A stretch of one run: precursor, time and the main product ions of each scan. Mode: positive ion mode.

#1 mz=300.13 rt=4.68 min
[255.1013, 100%]
[273.1119, 66%]
[267.1013, 33%]
[268.1060, 19%]
[227.1064, 16%]
[284.1036, 12%]
[239.1064, 7%]
[241.0854, 6%]
[229.1217, 6%]
[285.1074, 5%]

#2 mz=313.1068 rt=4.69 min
[271.0600, 100%]
[270.0884, 51%]
[285.1118, 46%]
[313.1071, 35%]
[242.0935, 25%]
[74.0605, 12%]
[272.0632, 11%]
[267.1015, 11%]
[271.0915, 9%]
[253.1222, 9%]

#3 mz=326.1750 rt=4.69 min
[326.1748, 100%]
[176.0705, 29%]
[74.0606, 26%]
[200.0705, 23%]
[188.0706, 15%]
[308.1646, 13%]
[109.1014, 11%]
[266.1175, 6%]
[121.1016, 3%]
[298.1794, 3%]

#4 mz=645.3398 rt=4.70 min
[341.1719, 100%]
[327.1561, 33%]
[342.1749, 12%]
[309.1455, 9%]
[328.1574, 3%]
[255.1353, 3%]

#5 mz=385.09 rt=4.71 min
[263.0550, 100%]
[248.0315, 49%]
[264.0583, 29%]
[249.0350, 14%]
[265.0602, 6%]
[230.0208, 5%]
[220.0367, 3%]
[174.0312, 3%]
[233.0083, 3%]
[250.0370, 3%]

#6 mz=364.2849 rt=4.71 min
[191.1430, 100%]
[147.1168, 49%]
[173.1326, 44%]
[109.1015, 27%]
[219.1378, 22%]
[175.1481, 20%]
[131.0856, 14%]
[105.0701, 14%]
[255.2101, 13%]
[192.1460, 10%]

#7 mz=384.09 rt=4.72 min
[263.0548, 100%]
[248.0314, 53%]
[264.0582, 22%]
[249.0348, 9%]
[230.0208, 6%]
[174.0310, 4%]
[233.0082, 3%]
[220.0365, 3%]
[265.0599, 2%]
[231.0265, 2%]

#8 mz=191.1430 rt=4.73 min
[91.0547, 100%]
[147.1168, 96%]
[131.0856, 77%]
[105.0702, 74%]
[191.1430, 68%]
[173.1325, 59%]
[145.1012, 49%]
[149.1325, 34%]
[133.1012, 30%]
[81.0704, 28%]

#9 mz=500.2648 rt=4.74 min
[294.1487, 100%]
[312.1594, 48%]
[252.1019, 18%]
[162.0549, 15%]
[295.1520, 13%]
[174.0550, 8%]
[188.0705, 7%]
[313.1622, 7%]
[254.1176, 6%]
[202.0865, 6%]

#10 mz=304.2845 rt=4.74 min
[256.2633, 100%]
[304.2844, 83%]
[122.0813, 22%]
[74.0606, 22%]
[56.0502, 14%]
[58.0658, 13%]
[88.0761, 12%]
[257.2667, 11%]
[118.0865, 10%]
[57.0705, 9%]

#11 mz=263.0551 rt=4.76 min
[248.0315, 100%]
[263.0549, 83%]
[230.0210, 17%]
[233.0080, 14%]
[174.0312, 14%]
[220.0366, 12%]
[249.0349, 11%]
[192.0417, 5%]
[190.0260, 5%]
[205.0130, 4%]

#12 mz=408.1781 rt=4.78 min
[408.1780, 100%]
[308.1643, 38%]
[348.1571, 24%]
[330.1459, 11%]
[309.1676, 7%]
[326.1744, 6%]
[64.0908, 4%]
[266.1176, 4%]
[349.1609, 4%]
[268.1332, 3%]

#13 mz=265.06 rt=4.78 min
[249.0349, 100%]
[250.0366, 28%]
[265.0602, 23%]
[231.0243, 17%]
[175.0345, 15%]
[234.0114, 14%]
[221.0399, 13%]
[248.0315, 8%]
[174.0311, 6%]
[206.0163, 5%]

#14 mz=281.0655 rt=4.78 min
[281.0655, 100%]
[266.0420, 38%]
[238.0469, 32%]
[223.0237, 24%]
[237.0392, 24%]
[193.0495, 9%]
[192.0416, 7%]
[195.0286, 7%]
[248.0316, 6%]
[220.0365, 6%]

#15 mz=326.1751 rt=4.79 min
[326.1750, 100%]
[308.1645, 59%]
[176.0706, 45%]
[266.1175, 24%]
[188.0706, 22%]
[202.0864, 13%]
[268.1331, 10%]
[309.1678, 9%]
[216.1019, 8%]
[200.0706, 7%]

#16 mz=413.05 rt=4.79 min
[263.0548, 100%]
[276.0103, 71%]
[248.0323, 56%]
[323.0073, 49%]
[262.0128, 31%]
[267.0042, 24%]
[271.0180, 19%]
[285.0150, 19%]
[304.9965, 18%]
[191.0338, 17%]

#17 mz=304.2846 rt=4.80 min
[60.0452, 100%]
[256.2637, 28%]
[304.2850, 24%]
[268.2637, 16%]
[56.0503, 12%]
[286.2743, 7%]
[74.0607, 7%]
[57.0707, 6%]
[122.0815, 5%]
[95.0859, 5%]

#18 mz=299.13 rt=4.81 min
[283.0965, 100%]
[239.1067, 82%]
[284.1025, 75%]
[255.1015, 54%]
[267.1016, 50%]
[299.1270, 50%]
[268.1089, 40%]
[256.1052, 18%]
[240.1100, 9%]
[285.1060, 8%]

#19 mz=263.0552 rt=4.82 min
[248.0314, 100%]
[263.0548, 83%]
[230.0210, 15%]
[174.0310, 14%]
[233.0080, 13%]
[220.0364, 12%]
[249.0348, 11%]
[205.0129, 5%]
[190.0257, 4%]
[192.0417, 4%]

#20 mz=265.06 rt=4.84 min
[249.0344, 100%]
[250.0361, 28%]
[265.0597, 23%]
[231.0239, 17%]
[234.0109, 14%]
[175.0341, 13%]
[221.0395, 12%]
[248.0310, 8%]
[193.0447, 6%]
[206.0159, 5%]

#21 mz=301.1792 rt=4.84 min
[283.1686, 100%]
[109.1012, 26%]
[301.1789, 19%]
[81.0702, 16%]
[241.1218, 15%]
[133.1010, 15%]
[255.2098, 15%]
[213.0907, 14%]
[229.1219, 13%]
[284.1720, 12%]

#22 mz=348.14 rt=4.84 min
[294.1477, 100%]
[252.1009, 34%]
[330.1243, 30%]
[295.1510, 14%]
[174.0543, 13%]
[202.0855, 6%]
[121.1009, 6%]
[216.1011, 5%]
[331.1276, 5%]
[214.0854, 4%]

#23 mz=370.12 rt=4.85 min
[294.1484, 100%]
[334.1409, 73%]
[316.1302, 55%]
[295.1517, 13%]
[335.1441, 12%]
[312.1596, 12%]
[370.1173, 12%]
[252.1012, 10%]
[317.1334, 7%]
[254.1171, 4%]

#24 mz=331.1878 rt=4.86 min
[252.1018, 100%]
[294.1488, 84%]
[174.0550, 75%]
[295.1521, 52%]
[253.1052, 47%]
[216.1019, 36%]
[121.1013, 19%]
[175.0585, 18%]
[217.1053, 13%]
[188.0703, 11%]

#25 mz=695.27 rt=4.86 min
[294.1489, 100%]
[330.1257, 60%]
[348.1361, 51%]
[295.1522, 12%]
[252.1017, 8%]
[331.1287, 7%]
[349.1394, 6%]
[216.1021, 2%]
[174.0544, 2%]

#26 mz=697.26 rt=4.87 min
[294.1491, 100%]
[330.1260, 36%]
[348.1363, 31%]
[295.1524, 28%]
[332.1231, 28%]
[350.1338, 23%]
[331.1294, 16%]
[349.1397, 12%]
[252.1021, 8%]
[174.0553, 4%]

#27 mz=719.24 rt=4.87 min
[334.1416, 100%]
[294.1491, 52%]
[316.1310, 47%]
[370.1184, 31%]
[372.1158, 27%]
[335.1450, 26%]
[295.1524, 15%]
[371.1226, 14%]
[317.1349, 13%]
[312.1601, 10%]

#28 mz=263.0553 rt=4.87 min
[248.0321, 100%]
[263.0555, 82%]
[230.0215, 16%]
[233.0086, 16%]
[174.0315, 15%]
[220.0372, 12%]
[249.0351, 10%]
[190.0266, 5%]
[205.0132, 4%]
[192.0426, 3%]

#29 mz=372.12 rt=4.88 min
[294.1495, 100%]
[334.1420, 70%]
[316.1316, 51%]
[295.1528, 39%]
[335.1455, 31%]
[317.1352, 23%]
[312.1609, 11%]
[372.1176, 10%]
[252.1020, 8%]
[336.1472, 7%]

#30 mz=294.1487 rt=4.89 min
[252.1020, 100%]
[294.1489, 94%]
[174.0550, 21%]
[202.0863, 17%]
[253.1053, 12%]
[214.0863, 11%]
[121.1014, 9%]
[266.1174, 7%]
[188.0706, 6%]
[238.0861, 4%]

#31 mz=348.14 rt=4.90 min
[294.1488, 100%]
[330.1256, 33%]
[252.1019, 29%]
[295.1524, 16%]
[174.0549, 11%]
[348.1363, 10%]
[202.0861, 6%]
[331.1287, 5%]
[216.1022, 5%]
[121.1014, 4%]

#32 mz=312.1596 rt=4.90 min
[252.1019, 100%]
[294.1488, 49%]
[253.1051, 11%]
[295.1523, 7%]
[312.1591, 6%]
[174.0549, 4%]
[162.0548, 3%]

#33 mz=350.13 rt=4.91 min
[294.1486, 100%]
[295.1519, 52%]
[252.1017, 35%]
[332.1224, 31%]
[253.1050, 16%]
[174.0548, 15%]
[350.1333, 11%]
[331.1288, 10%]
[296.1550, 7%]
[216.1018, 6%]

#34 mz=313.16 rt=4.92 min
[252.1017, 100%]
[294.1485, 39%]
[253.1050, 36%]
[295.1519, 20%]
[215.0700, 4%]
[267.1004, 3%]
[174.0547, 3%]
[254.1092, 2%]

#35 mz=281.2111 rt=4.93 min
[71.0861, 100%]
[151.1116, 94%]
[99.0807, 59%]
[81.0703, 58%]
[67.0548, 53%]
[137.0960, 52%]
[109.1014, 49%]
[95.0858, 48%]
[263.2005, 47%]
[93.0702, 38%]

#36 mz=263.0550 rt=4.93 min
[248.0313, 100%]
[263.0547, 80%]
[230.0208, 16%]
[233.0078, 14%]
[174.0311, 14%]
[249.0348, 11%]
[220.0364, 11%]
[190.0259, 5%]
[205.0126, 5%]
[192.0412, 4%]

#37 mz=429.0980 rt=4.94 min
[381.0941, 100%]
[308.1635, 47%]
[326.1750, 32%]
[266.1172, 25%]
[188.0708, 18%]
[382.0974, 17%]
[176.0708, 17%]
[344.1852, 16%]
[309.1681, 16%]
[327.1786, 13%]

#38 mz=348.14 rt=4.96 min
[294.1485, 100%]
[252.1016, 32%]
[330.1252, 29%]
[295.1518, 15%]
[174.0547, 11%]
[348.1353, 8%]
[121.1013, 5%]
[202.0863, 5%]
[331.1282, 5%]
[216.1020, 4%]

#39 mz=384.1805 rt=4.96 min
[294.1485, 100%]
[174.0547, 44%]
[132.0443, 41%]
[312.1590, 40%]
[133.1011, 35%]
[120.0445, 30%]
[324.1592, 29%]
[188.0704, 23%]
[151.1116, 22%]
[280.1695, 22%]

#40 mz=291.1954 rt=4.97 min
[71.0861, 100%]
[99.0808, 84%]
[193.1221, 39%]
[151.1116, 30%]
[95.0495, 24%]
[95.0859, 22%]
[291.1951, 21%]
[175.1117, 21%]
[245.1897, 21%]
[107.0493, 19%]

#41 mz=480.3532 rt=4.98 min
[206.1021, 100%]
[60.0450, 49%]
[84.0447, 36%]
[86.0604, 36%]
[74.0605, 30%]
[97.0287, 26%]
[204.0862, 19%]
[102.0550, 18%]
[186.0758, 18%]
[188.0913, 18%]

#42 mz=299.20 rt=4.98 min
[147.0802, 100%]
[239.1427, 50%]
[123.0805, 48%]
[81.0703, 44%]
[257.1534, 33%]
[211.1117, 29%]
[213.1271, 29%]
[159.0801, 27%]
[174.0546, 27%]
[173.0959, 26%]

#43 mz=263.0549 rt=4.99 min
[248.0313, 100%]
[263.0547, 82%]
[230.0208, 16%]
[174.0309, 14%]
[233.0078, 14%]
[220.0363, 12%]
[249.0345, 10%]
[192.0412, 6%]
[190.0258, 5%]
[205.0130, 4%]

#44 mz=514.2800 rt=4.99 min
[308.1642, 100%]
[326.1747, 43%]
[266.1171, 19%]
[176.0704, 17%]
[309.1673, 16%]
[188.0704, 9%]
[216.1015, 7%]
[268.1329, 7%]
[202.0859, 6%]
[327.1782, 6%]

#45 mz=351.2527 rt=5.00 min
[259.2053, 100%]
[147.1165, 89%]
[133.1010, 86%]
[93.0701, 71%]
[119.0854, 68%]
[161.1321, 58%]
[107.0856, 57%]
[135.1166, 57%]
[81.0703, 56%]
[105.0699, 56%]

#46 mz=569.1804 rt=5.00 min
[298.1189, 100%]
[297.1114, 77%]
[269.1164, 47%]
[239.1061, 44%]
[267.1010, 39%]
[255.1010, 35%]
[272.0672, 33%]
[243.0646, 30%]
[299.1249, 30%]
[265.0853, 21%]

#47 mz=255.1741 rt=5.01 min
[185.0957, 100%]
[199.1113, 75%]
[255.1738, 75%]
[147.0801, 47%]
[213.1269, 45%]
[161.0958, 38%]
[171.0800, 31%]
[95.0857, 31%]
[173.0958, 24%]
[109.1012, 21%]

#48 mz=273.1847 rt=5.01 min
[187.1114, 100%]
[185.0958, 51%]
[161.0958, 44%]
[147.0801, 34%]
[255.1737, 26%]
[199.1113, 22%]
[173.0957, 20%]
[83.0859, 18%]
[55.0548, 14%]
[175.1113, 14%]

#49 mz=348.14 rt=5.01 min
[294.1484, 100%]
[252.1015, 33%]
[330.1251, 33%]
[295.1518, 15%]
[174.0547, 11%]
[63.8897, 6%]
[216.1013, 6%]
[121.1012, 5%]
[202.0857, 5%]
[331.1271, 4%]

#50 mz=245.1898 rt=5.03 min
[147.0802, 100%]
[161.0959, 91%]
[175.1115, 70%]
[189.1272, 15%]
[245.1896, 13%]
[57.0705, 11%]
[121.0649, 10%]
[148.0835, 9%]
[162.0993, 7%]
[176.1150, 7%]

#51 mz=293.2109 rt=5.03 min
[293.2107, 100%]
[151.1116, 83%]
[95.0494, 81%]
[95.0858, 49%]
[137.0960, 43%]
[81.0703, 41%]
[252.1015, 34%]
[155.1063, 31%]
[163.1116, 30%]
[67.0548, 26%]

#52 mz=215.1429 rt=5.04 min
[215.1429, 100%]
[159.0803, 88%]
[173.0960, 51%]
[121.0649, 30%]
[147.0803, 16%]
[187.1115, 14%]
[160.0835, 8%]
[135.0804, 8%]
[174.0994, 6%]
[69.0704, 6%]

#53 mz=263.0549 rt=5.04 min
[248.0314, 100%]
[263.0547, 86%]
[230.0208, 16%]
[233.0078, 14%]
[174.0310, 13%]
[220.0365, 11%]
[249.0346, 10%]
[192.0417, 7%]
[190.0258, 6%]
[95.0859, 5%]

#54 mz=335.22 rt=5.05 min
[335.2192, 100%]
[81.0703, 5%]
[119.0859, 4%]
[95.0859, 4%]
[133.1013, 4%]
[107.0858, 4%]
[121.1008, 4%]
[67.0548, 3%]
[109.1009, 3%]
[210.8417, 3%]

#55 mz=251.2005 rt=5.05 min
[81.0703, 100%]
[67.0548, 82%]
[95.0858, 61%]
[121.1012, 34%]
[135.1167, 30%]
[109.1013, 28%]
[93.0702, 23%]
[107.0857, 21%]
[123.1168, 19%]
[163.1114, 13%]

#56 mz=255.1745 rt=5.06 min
[185.0961, 100%]
[199.1117, 83%]
[255.1743, 82%]
[147.0804, 50%]
[213.1274, 45%]
[161.0961, 39%]
[95.0859, 34%]
[173.0961, 28%]
[171.0803, 27%]
[109.1015, 23%]

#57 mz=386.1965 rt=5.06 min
[326.1749, 100%]
[176.0705, 39%]
[308.1643, 23%]
[327.1782, 15%]
[188.0705, 11%]
[266.1173, 6%]
[309.1674, 3%]
[121.1012, 3%]
[216.1015, 3%]
[298.1799, 3%]

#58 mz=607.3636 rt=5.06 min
[185.0960, 100%]
[227.1066, 69%]
[227.1414, 19%]
[173.0960, 15%]
[115.0755, 13%]
[177.0911, 12%]
[241.1589, 11%]
[186.0992, 8%]
[199.1124, 8%]
[225.1269, 8%]

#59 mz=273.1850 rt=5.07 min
[187.1117, 100%]
[185.0960, 47%]
[161.0960, 37%]
[147.0804, 33%]
[255.1744, 25%]
[199.1115, 23%]
[173.0962, 22%]
[83.0860, 15%]
[189.1273, 13%]
[215.1427, 13%]

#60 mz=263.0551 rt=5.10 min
[248.0312, 100%]
[263.0546, 79%]
[230.0207, 16%]
[233.0076, 14%]
[174.0309, 11%]
[220.0362, 10%]
[249.0347, 10%]
[192.0414, 8%]
[189.0907, 6%]
[190.0256, 5%]

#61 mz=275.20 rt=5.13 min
[275.2001, 100%]
[147.1166, 58%]
[133.1011, 57%]
[105.0701, 53%]
[119.0856, 43%]
[93.0702, 36%]
[95.0858, 36%]
[81.0703, 35%]
[131.0853, 33%]
[145.1009, 30%]

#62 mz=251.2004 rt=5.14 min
[81.0704, 100%]
[67.0548, 85%]
[95.0859, 61%]
[121.1012, 32%]
[109.1014, 30%]
[135.1169, 28%]
[93.0703, 26%]
[107.0858, 21%]
[123.1169, 17%]
[79.0547, 15%]

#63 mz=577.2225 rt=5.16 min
[524.1982, 100%]
[509.1747, 96%]
[516.1932, 73%]
[492.1571, 70%]
[472.1668, 59%]
[544.1888, 55%]
[489.1691, 50%]
[529.1652, 47%]
[501.1707, 43%]
[499.1903, 33%]

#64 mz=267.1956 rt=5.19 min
[71.0861, 100%]
[99.0808, 42%]
[151.1117, 18%]
[81.0704, 15%]
[95.0858, 14%]
[83.0859, 12%]
[149.0963, 10%]
[67.0547, 10%]
[93.0702, 9%]
[133.1013, 9%]

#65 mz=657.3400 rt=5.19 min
[309.1675, 100%]
[308.1642, 86%]
[327.1780, 25%]
[310.1703, 22%]
[326.1748, 20%]
[294.1483, 14%]
[266.1169, 12%]
[267.1205, 9%]
[176.0704, 9%]
[312.1595, 8%]

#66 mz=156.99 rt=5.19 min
[115.9642, 100%]
[125.0025, 39%]
[74.9380, 30%]
[106.9922, 25%]
[133.9746, 22%]
[97.0079, 11%]
[92.9484, 11%]
[78.9975, 4%]
[110.0714, 3%]

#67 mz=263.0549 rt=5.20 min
[248.0314, 100%]
[263.0547, 72%]
[174.0311, 13%]
[233.0081, 13%]
[220.0363, 13%]
[230.0208, 13%]
[249.0343, 10%]
[192.0412, 7%]
[190.0260, 5%]
[93.0701, 5%]

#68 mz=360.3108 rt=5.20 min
[86.0605, 100%]
[84.0448, 84%]
[102.0553, 60%]
[74.0606, 28%]
[306.2789, 25%]
[324.2900, 23%]
[333.1481, 18%]
[346.1201, 17%]
[56.0502, 13%]
[211.1121, 10%]

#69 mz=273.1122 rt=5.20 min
[255.1014, 100%]
[273.1119, 89%]
[229.1222, 71%]
[227.1065, 19%]
[256.1046, 13%]
[214.0989, 9%]
[229.0882, 9%]
[203.1066, 8%]
[230.1257, 8%]
[198.1039, 6%]

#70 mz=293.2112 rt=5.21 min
[293.2107, 100%]
[95.0495, 39%]
[81.0703, 32%]
[177.0908, 31%]
[191.0703, 31%]
[95.0859, 28%]
[163.0752, 28%]
[151.1115, 25%]
[275.1638, 25%]
[55.0549, 22%]

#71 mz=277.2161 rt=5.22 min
[137.0596, 100%]
[93.0702, 33%]
[81.0704, 28%]
[262.0467, 27%]
[107.0857, 24%]
[121.1013, 20%]
[135.1168, 20%]
[79.0547, 16%]
[95.0859, 15%]
[67.0548, 15%]

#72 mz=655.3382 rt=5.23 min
[308.1642, 100%]
[326.1748, 25%]
[309.1675, 13%]
[74.0605, 9%]
[357.2483, 9%]
[266.1172, 9%]
[312.1588, 7%]
[176.0705, 6%]
[294.1482, 5%]
[216.1016, 4%]

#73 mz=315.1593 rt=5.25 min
[231.1014, 100%]
[255.1377, 34%]
[74.0606, 20%]
[257.1170, 14%]
[297.1483, 12%]
[232.1047, 10%]
[269.1534, 8%]
[201.0907, 5%]
[223.1116, 5%]
[282.1249, 5%]

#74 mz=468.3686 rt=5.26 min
[60.0450, 100%]
[216.1593, 50%]
[198.1488, 24%]
[81.0703, 15%]
[95.0858, 14%]
[121.1014, 13%]
[67.0548, 12%]
[278.2479, 11%]
[109.1015, 11%]
[107.0859, 11%]

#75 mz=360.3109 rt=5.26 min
[86.0605, 100%]
[84.0449, 75%]
[102.0552, 45%]
[306.2788, 26%]
[74.0606, 24%]
[324.2896, 23%]
[98.0604, 12%]
[56.0502, 11%]
[114.0551, 8%]
[342.3002, 8%]

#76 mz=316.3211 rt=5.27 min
[316.3207, 100%]
[106.0865, 95%]
[60.0450, 52%]
[88.0761, 42%]
[57.0705, 23%]
[71.0861, 15%]
[70.0657, 13%]
[74.0605, 12%]
[85.1016, 10%]
[282.2785, 9%]

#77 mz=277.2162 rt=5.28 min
[93.0702, 100%]
[135.1167, 81%]
[121.1012, 76%]
[107.0857, 74%]
[79.0546, 57%]
[81.0703, 48%]
[95.0858, 39%]
[149.1322, 35%]
[67.0548, 32%]
[69.0704, 22%]

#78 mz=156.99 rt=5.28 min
[115.9641, 100%]
[125.0024, 33%]
[74.9380, 30%]
[133.9744, 24%]
[106.9921, 22%]
[97.0078, 10%]
[92.9483, 10%]
[78.9975, 3%]

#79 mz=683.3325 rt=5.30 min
[294.1484, 100%]
[312.1590, 42%]
[295.1521, 10%]
[252.1015, 9%]
[162.0548, 6%]
[313.1638, 4%]
[174.0545, 3%]
[188.0700, 3%]
[254.1173, 3%]
[242.1171, 2%]

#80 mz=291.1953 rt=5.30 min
[57.0342, 100%]
[67.0548, 71%]
[91.0546, 64%]
[93.0702, 54%]
[95.0493, 53%]
[81.0704, 53%]
[85.0652, 52%]
[95.0859, 50%]
[131.0854, 49%]
[145.1011, 47%]

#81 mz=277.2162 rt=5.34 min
[93.0702, 100%]
[135.1168, 85%]
[121.1013, 77%]
[107.0858, 75%]
[79.0547, 63%]
[81.0703, 35%]
[149.1324, 32%]
[67.0548, 31%]
[95.0859, 29%]
[109.1014, 20%]

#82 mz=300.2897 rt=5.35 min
[300.2897, 100%]
[104.0709, 57%]
[58.0658, 34%]
[57.0706, 16%]
[71.0861, 10%]
[85.1015, 7%]
[282.2784, 6%]
[60.0452, 4%]
[81.0704, 4%]
[69.0704, 4%]

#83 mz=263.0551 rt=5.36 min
[248.0315, 100%]
[263.0548, 81%]
[230.0209, 18%]
[233.0079, 13%]
[174.0311, 12%]
[220.0362, 12%]
[249.0352, 10%]
[192.0415, 8%]
[95.0859, 7%]
[81.0704, 7%]

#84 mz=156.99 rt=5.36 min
[115.9642, 100%]
[74.9380, 30%]
[125.0025, 29%]
[133.9745, 25%]
[106.9921, 20%]
[92.9484, 11%]
[97.0079, 9%]
[78.9974, 3%]
[110.0715, 2%]

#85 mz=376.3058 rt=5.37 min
[118.0500, 100%]
[72.0449, 58%]
[88.0397, 18%]
[76.0398, 16%]
[282.2789, 12%]
[74.0606, 11%]
[310.2738, 8%]
[340.2845, 7%]
[102.0553, 6%]
[312.2891, 6%]

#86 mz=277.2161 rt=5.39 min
[93.0703, 100%]
[121.1013, 71%]
[135.1168, 64%]
[107.0858, 63%]
[79.0547, 54%]
[81.0704, 35%]
[95.0859, 30%]
[149.1324, 25%]
[67.0548, 24%]
[69.0705, 17%]

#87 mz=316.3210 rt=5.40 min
[316.3208, 100%]
[106.0865, 10%]
[88.0761, 9%]
[298.3102, 9%]
[70.0657, 3%]
[57.0705, 3%]
[60.0450, 2%]
[102.0916, 2%]
[74.0605, 2%]
[71.0860, 2%]

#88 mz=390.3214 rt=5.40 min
[132.0654, 100%]
[86.0604, 81%]
[149.0232, 30%]
[88.0761, 23%]
[102.0552, 19%]
[58.0658, 18%]
[90.0552, 15%]
[326.3054, 14%]
[104.0709, 12%]
[308.2944, 10%]

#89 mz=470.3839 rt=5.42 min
[60.0450, 100%]
[216.1590, 47%]
[198.1485, 20%]
[280.2630, 16%]
[298.2736, 15%]
[95.0857, 13%]
[109.1012, 8%]
[81.0703, 8%]
[69.0704, 7%]
[74.0605, 7%]

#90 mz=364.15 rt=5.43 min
[308.1643, 100%]
[309.1676, 42%]
[346.1383, 33%]
[266.1173, 26%]
[188.0705, 14%]
[267.1204, 10%]
[310.1704, 9%]
[345.1442, 9%]
[216.1017, 5%]
[347.1413, 5%]

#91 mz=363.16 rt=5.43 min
[308.1642, 100%]
[309.1675, 31%]
[266.1172, 28%]
[344.1409, 25%]
[188.0704, 15%]
[346.1382, 10%]
[345.1442, 10%]
[267.1206, 6%]
[216.1018, 6%]
[228.1017, 5%]

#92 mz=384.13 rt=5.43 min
[308.1644, 100%]
[348.1569, 53%]
[330.1462, 33%]
[326.1750, 19%]
[309.1676, 15%]
[384.1334, 8%]
[349.1601, 8%]
[266.1174, 7%]
[176.0704, 5%]
[331.1503, 5%]

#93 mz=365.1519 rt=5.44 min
[308.1644, 100%]
[309.1677, 54%]
[346.1385, 34%]
[266.1173, 32%]
[347.1415, 18%]
[188.0706, 17%]
[310.1706, 14%]
[267.1206, 12%]
[216.1019, 7%]
[230.1177, 5%]

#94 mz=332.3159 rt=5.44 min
[284.2942, 100%]
[60.0450, 91%]
[332.3153, 66%]
[74.0605, 23%]
[122.0811, 22%]
[56.0501, 20%]
[296.2942, 15%]
[88.0760, 15%]
[285.2978, 14%]
[58.0658, 12%]

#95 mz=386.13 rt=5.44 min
[308.1640, 100%]
[348.1562, 54%]
[309.1674, 54%]
[330.1457, 31%]
[349.1599, 27%]
[326.1747, 16%]
[331.1488, 14%]
[310.1700, 9%]
[266.1169, 9%]
[327.1776, 9%]

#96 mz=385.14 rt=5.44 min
[308.1639, 100%]
[348.1564, 52%]
[309.1673, 37%]
[330.1457, 33%]
[349.1599, 17%]
[326.1743, 17%]
[331.1491, 11%]
[266.1172, 9%]
[327.1773, 6%]
[176.0701, 5%]

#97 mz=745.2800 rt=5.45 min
[348.1570, 100%]
[384.1338, 74%]
[308.1645, 73%]
[330.1465, 42%]
[326.1749, 21%]
[349.1607, 12%]
[385.1371, 8%]
[309.1680, 7%]
[331.1508, 5%]
[327.1801, 2%]

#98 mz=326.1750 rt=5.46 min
[308.1645, 100%]
[326.1749, 44%]
[266.1172, 32%]
[176.0706, 21%]
[188.0706, 20%]
[202.0862, 17%]
[309.1678, 16%]
[268.1331, 16%]
[216.1021, 12%]
[228.1017, 7%]

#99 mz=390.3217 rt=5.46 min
[132.0655, 100%]
[86.0605, 86%]
[88.0761, 24%]
[58.0658, 19%]
[90.0554, 17%]
[149.0232, 17%]
[102.0553, 15%]
[326.3058, 12%]
[104.0709, 11%]
[74.0606, 9%]

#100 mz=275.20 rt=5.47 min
[275.2003, 100%]
[133.1012, 91%]
[147.1167, 82%]
[119.0856, 81%]
[105.0701, 75%]
[91.0546, 52%]
[95.0859, 37%]
[81.0703, 36%]
[145.1011, 34%]
[93.0702, 33%]

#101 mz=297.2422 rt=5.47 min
[81.0704, 100%]
[95.0859, 90%]
[83.0860, 90%]
[71.0861, 73%]
[69.0705, 67%]
[67.0549, 63%]
[57.0707, 55%]
[121.1013, 52%]
[93.0703, 48%]
[63.8836, 40%]

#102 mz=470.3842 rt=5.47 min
[60.0451, 100%]
[216.1595, 45%]
[198.1488, 19%]
[95.0860, 19%]
[280.2638, 16%]
[217.1593, 16%]
[121.1014, 15%]
[189.1635, 15%]
[109.1013, 14%]
[69.0705, 14%]

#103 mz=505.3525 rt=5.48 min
[109.1014, 100%]
[149.0961, 99%]
[123.1170, 98%]
[95.0859, 89%]
[177.1637, 61%]
[81.0704, 49%]
[107.0858, 48%]
[137.1325, 47%]
[121.1015, 47%]
[135.1168, 43%]

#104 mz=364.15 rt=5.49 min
[308.1643, 100%]
[309.1677, 44%]
[346.1386, 36%]
[266.1172, 25%]
[188.0707, 15%]
[345.1439, 12%]
[364.1481, 11%]
[267.1204, 10%]
[310.1702, 9%]
[347.1412, 5%]

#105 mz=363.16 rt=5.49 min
[308.1643, 100%]
[309.1676, 29%]
[344.1411, 25%]
[266.1173, 25%]
[188.0704, 13%]
[346.1385, 11%]
[345.1443, 10%]
[267.1210, 6%]
[216.1018, 5%]
[176.0706, 4%]

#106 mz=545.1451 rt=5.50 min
[459.1077, 100%]
[487.1028, 58%]
[471.1075, 45%]
[445.0917, 29%]
[427.0811, 27%]
[460.1123, 26%]
[429.0988, 24%]
[456.0836, 20%]
[470.0992, 20%]
[441.0990, 15%]

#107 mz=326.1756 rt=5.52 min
[308.1645, 100%]
[266.1174, 39%]
[309.1678, 15%]
[188.0706, 14%]
[216.1019, 10%]
[228.1020, 7%]
[326.1753, 6%]
[176.0706, 6%]
[267.1207, 6%]
[233.0363, 5%]

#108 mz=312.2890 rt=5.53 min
[282.2791, 100%]
[130.0864, 94%]
[294.2791, 83%]
[72.0450, 68%]
[74.0606, 63%]
[312.2897, 57%]
[86.0605, 38%]
[266.2841, 36%]
[95.0859, 33%]
[81.0704, 32%]

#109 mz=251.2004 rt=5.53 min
[125.0963, 100%]
[81.0704, 72%]
[67.0549, 62%]
[55.0186, 58%]
[95.0860, 58%]
[93.0703, 55%]
[55.0550, 53%]
[109.1014, 44%]
[107.0859, 42%]
[121.1014, 36%]

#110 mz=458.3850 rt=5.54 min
[60.0452, 100%]
[216.1598, 55%]
[268.2639, 32%]
[198.1493, 22%]
[286.2745, 19%]
[95.0861, 8%]
[74.0608, 7%]
[256.2637, 6%]
[69.0705, 6%]
[109.1016, 6%]

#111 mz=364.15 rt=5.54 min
[308.1645, 100%]
[309.1678, 43%]
[346.1385, 34%]
[266.1174, 24%]
[188.0705, 15%]
[267.1211, 10%]
[364.1484, 10%]
[345.1454, 9%]
[310.1710, 8%]
[216.1016, 6%]

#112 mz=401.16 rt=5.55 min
[360.1364, 100%]
[361.1399, 18%]
[132.0444, 13%]
[64.0021, 10%]
[306.1501, 9%]
[330.1262, 7%]
[342.1263, 6%]
[120.0448, 6%]
[180.0208, 5%]
[294.1488, 5%]

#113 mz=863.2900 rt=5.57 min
[406.1625, 100%]
[324.1593, 43%]
[407.1657, 34%]
[360.1360, 32%]
[388.1518, 29%]
[362.1335, 22%]
[361.1391, 14%]
[306.1488, 13%]
[325.1630, 13%]
[442.1398, 11%]

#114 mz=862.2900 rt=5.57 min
[406.1625, 100%]
[360.1360, 43%]
[324.1595, 40%]
[388.1519, 28%]
[407.1657, 25%]
[442.1392, 15%]
[306.1487, 14%]
[361.1392, 11%]
[362.1332, 10%]
[325.1625, 8%]

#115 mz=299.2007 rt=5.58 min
[213.1273, 100%]
[173.0961, 56%]
[211.1117, 53%]
[187.1117, 45%]
[199.1119, 35%]
[281.1901, 26%]
[225.1274, 25%]
[201.1273, 24%]
[197.0962, 18%]
[185.0958, 15%]

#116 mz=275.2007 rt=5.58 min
[149.0961, 100%]
[133.1012, 88%]
[275.2003, 85%]
[119.0857, 84%]
[105.0702, 83%]
[147.1169, 65%]
[107.0859, 51%]
[67.0549, 50%]
[91.0546, 48%]
[79.0547, 47%]

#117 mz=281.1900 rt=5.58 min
[211.1117, 100%]
[281.1900, 76%]
[225.1273, 72%]
[173.0961, 52%]
[95.0859, 47%]
[109.1014, 47%]
[187.1117, 39%]
[239.1431, 37%]
[197.0961, 30%]
[199.1119, 23%]

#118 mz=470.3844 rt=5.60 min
[60.0451, 100%]
[216.1593, 50%]
[198.1489, 20%]
[280.2633, 17%]
[95.0859, 13%]
[81.0704, 12%]
[298.2745, 9%]
[67.0548, 8%]
[74.0606, 7%]
[69.0704, 7%]

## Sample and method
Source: Euphorbiaceae
Mass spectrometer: Q-Exactive Plus
Preparation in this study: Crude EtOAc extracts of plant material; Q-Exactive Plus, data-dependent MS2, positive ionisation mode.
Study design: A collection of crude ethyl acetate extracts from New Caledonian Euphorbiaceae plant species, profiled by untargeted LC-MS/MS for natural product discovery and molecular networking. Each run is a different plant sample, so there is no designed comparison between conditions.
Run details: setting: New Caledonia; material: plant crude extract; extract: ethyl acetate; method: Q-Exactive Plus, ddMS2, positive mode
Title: New Caledonian Euphorbiaceae part1
